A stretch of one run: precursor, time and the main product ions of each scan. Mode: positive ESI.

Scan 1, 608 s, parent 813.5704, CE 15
          MZ    Intensity
     110.071           75
     120.080           88
     136.077           60
     488.724           58
     556.977           45
     601.422           66
     605.666           50
     658.693           54
     702.655          100
     708.210           60
     730.359           46
     735.431           55
     749.297           47
     770.475           80
     781.406           51
     799.659           67
     807.095           45
     809.358           87

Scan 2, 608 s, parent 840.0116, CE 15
          MZ    Intensity
     140.894           30
     140.926           42
     592.070           48
     720.933           35
     735.754          100
     735.789           55
     742.311           30
     765.656           43
     788.669           56
     794.783           35
     804.754           70
     807.885           58
     810.310           35
     814.158           48
     820.226           59
     822.840           47
     829.247           43
     837.908           64

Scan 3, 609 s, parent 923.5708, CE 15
          MZ    Intensity
      67.901           48
     376.021           52
     400.256           52
     754.893           87
     758.247           59
     760.000           92
     800.668           48
     815.751           60
     823.286           77
     876.299           48
     890.943           50
     894.305           58
     897.244           65
     898.677           65
     904.154           55
     913.285           42
     920.522           67
     921.781          100

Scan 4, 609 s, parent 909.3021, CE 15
          MZ    Intensity
     654.751           46
     676.025           33
     757.051           34
     792.215           49
     803.425           36
     805.791           47
     810.669           36
     816.802           52
     841.052           50
     861.747           38
     865.067           96
     872.244           72
     888.081           44
     889.717          100
     896.091           55
     896.628           37
     896.794           32
     906.269           34

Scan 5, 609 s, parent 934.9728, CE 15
          MZ    Intensity
      84.081           35
     639.947           59
     677.113           49
     710.844           37
     731.032           78
     760.415           61
     806.401           48
     828.672           43
     831.055           38
     889.462           67
     901.319           53
     905.655           37
     912.679           76
     919.448           62
     920.150           45
     922.419          100
     923.666           41
     930.095           40

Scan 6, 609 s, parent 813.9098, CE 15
          MZ    Intensity
     141.066           93
     166.102           59
     514.990           96
     551.319           64
     569.307          100
     617.773           62
     656.338           86
     670.574           62
     689.357           72
     724.761           69
     758.368           74
     775.582           76
     784.414           69
     787.932           66
     792.493           79
     794.609           80
     803.775           72
     807.195           70

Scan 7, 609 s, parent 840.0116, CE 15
          MZ    Intensity
     141.101           21
     177.900          100
     407.244           19
     478.040           16
     544.177           19
     710.336           18
     714.886           30
     725.705           16
     738.588           18
     749.941           22
     776.405           48
     785.504           21
     792.583           19
     818.581           17
     823.732           18
     829.919           21
     833.802           22
     835.448           18

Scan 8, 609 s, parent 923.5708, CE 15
          MZ    Intensity
     129.101           38
     136.077           53
     242.726           52
     717.791           47
     763.130           65
     773.699           45
     819.594           38
     825.314           61
     832.862           43
     869.079           49
     872.337           47
     879.861           55
     888.706           44
     894.848           40
     907.347          100
     907.553           43
     921.223           45
     922.045           61

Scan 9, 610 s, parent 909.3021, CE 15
          MZ    Intensity
     413.476           31
     701.497           31
     735.823           54
     770.283           32
     792.079           34
     794.030           44
     831.409           32
     840.269           34
     841.577           30
     845.043           35
     870.053           28
     870.916           47
     875.026          100
     878.480           30
     886.200           33
     894.744           32
     900.953           30
     903.028           55

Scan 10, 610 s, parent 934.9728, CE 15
          MZ    Intensity
     129.100           47
     592.360           66
     620.297           39
     664.621           39
     690.019           41
     693.134           40
     760.048           44
     770.739           65
     772.653           47
     818.883           45
     835.709           51
     838.932           49
     839.787           46
     893.448           62
     903.829           45
     911.149          100
     916.677           65
     925.901           66

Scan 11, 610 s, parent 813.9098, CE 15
          MZ    Intensity
      84.081           98
     120.082           64
     184.074           60
     242.101           64
     426.780           60
     548.105           59
     604.340           58
     610.639          100
     613.975           79
     629.367           46
     656.007           86
     704.852           51
     706.176           63
     742.943           59
     743.919           52
     772.534           52
     800.992           81
     803.982           75

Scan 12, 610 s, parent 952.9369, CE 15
          MZ    Intensity
     136.836           66
     158.005           55
     348.041           98
     807.615           54
     852.926           78
     858.572           68
     874.091           85
     905.741           65
     912.243           59
     924.870           73
     925.302           49
     926.439           64
     936.713           94
     941.302           99
     944.390          100
     946.194           51
     948.255           63
     949.909           50

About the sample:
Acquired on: Waters SYNAPT G2-S
